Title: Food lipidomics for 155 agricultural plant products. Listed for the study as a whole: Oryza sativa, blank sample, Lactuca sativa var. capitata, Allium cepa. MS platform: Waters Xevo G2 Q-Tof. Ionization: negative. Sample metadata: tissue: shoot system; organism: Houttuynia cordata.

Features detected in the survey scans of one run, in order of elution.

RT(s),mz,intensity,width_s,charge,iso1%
79,685.303,2.2e2,2,-,-
80,134.866,1.7e2,4,-,-
80,197.808,6.0e2,6,-,-
80,191.055,5.1e2,1,-,-
80,133.017,4.9e2,2,-,-
80,195.811,4.5e2,2,-,-
80,107.026,2.2e2,2,-,-
81,318.717,1.8e2,3,-,-
81,199.803,3.3e2,7,-,-
81,221.897,2.8e2,1,-,-
82,384.240,2.7e2,2,-,-
82,142.878,2.4e2,4,-,-
82,221.842,7.8e2,8,-,-
82,197.813,4.9e2,2,-,-
82,210.947,4.1e2,1,-,-
82,255.819,4.0e2,2,-,-
82,160.842,2.8e2,4,-,-
82,162.835,3.7e2,2,-,-
82,279.908,3.2e2,1,-,-
82,474.268,2.6e2,4,-,-
82,223.835,2.3e2,3,-,-
83,322.712,6.3e2,5,-,-
83,431.249,4.0e2,3,-,-
83,324.714,3.3e2,3,-,-
83,134.861,1.7e2,2,-,-
83,144.875,3.6e2,2,-,-
83,318.204,2.1e2,3,-,-
83,353.094,6.3e2,3,1,29
83,144.881,6.8e2,2,-,-
84,320.719,4.4e2,4,-,-
84,121.042,2.5e2,4,-,-
84,191.052,2.3e2,6,-,-
84,122.036,1.9e2,4,-,-
84,320.713,5.3e2,2,-,-
84,297.869,2.0e2,3,-,-
85,447.097,7.2e2,7,-,-
85,197.806,7.1e2,3,-,-
85,255.824,5.7e2,2,-,-
85,871.467,2.6e2,3,-,-
85,257.818,5.2e2,3,-,-
85,299.866,4.2e2,2,-,-
86,199.805,3.5e2,5,-,-
86,167.878,2.5e2,2,-,-
86,177.913,2.1e2,2,-,-
86,322.717,6.2e2,4,-,-
86,121.037,2.3e2,2,-,-
86,195.811,6.1e2,5,-,-
87,255.821,4.3e2,2,-,-
87,303.940,2.4e2,2,-,-
87,415.249,1.7e2,1,-,-
87,115.002,4.8e2,3,-,-
87,781.433,2.0e2,2,-,-
87,100.934,6.7e2,6,-,-
87,257.818,4.5e2,2,-,-
87,279.912,4.4e2,1,-,-
87,255.826,4.0e2,4,-,-
88,341.044,1.6e2,2,-,-
88,146.934,1.5e2,2,-,-
88,324.718,2.3e2,3,-,-
89,221.845,5.9e2,4,-,-
89,195.815,5.1e2,3,-,-
89,164.834,2.4e2,1,-,-
89,160.841,3.9e2,6,-,-
89,335.077,3.1e2,4,-,-
89,447.084,5.8e2,3,-,-
90,353.091,6.4e2,2,-,-
90,296.223,6.1e2,3,-,-
90,144.882,5.6e2,2,-,-
90,320.712,2.4e2,2,-,-
90,121.043,6.0e2,1,-,-
90,210.951,5.1e2,2,-,-
90,389.229,2.5e2,2,-,-
90,335.082,2.2e2,3,-,-
90,187.943,1.7e2,2,-,-
91,324.712,3.0e2,3,-,-
91,345.231,2.8e2,2,-,-
91,351.073,1.6e2,1,-,-
91,344.226,7.1e2,3,-,-
91,353.083,7.1e2,2,-,-
91,109.037,4.6e2,4,-,-
91,102.947,2.1e2,1,-,-
91,543.137,3.0e2,2,-,-
92,197.810,7.7e2,4,-,-
92,167.873,2.5e2,1,-,-
92,191.055,1.5e2,4,-,-
92,221.844,6.5e2,5,-,-
92,195.813,6.2e2,3,-,-
92,199.801,3.5e2,1,-,-
92,391.247,3.2e2,4,-,-
92,130.041,1.7e2,2,-,-
93,335.073,2.9e2,2,-,-
93,322.717,4.7e2,10,-,-
93,221.904,2.8e2,3,-,-
93,148.051,2.7e2,2,-,-
93,134.895,1.6e2,2,-,-
93,431.246,4.6e2,1,-,-
94,255.822,6.4e2,3,-,-
94,444.347,1.6e2,2,-,-
94,299.863,2.3e2,3,-,-
94,324.710,2.4e2,4,-,-
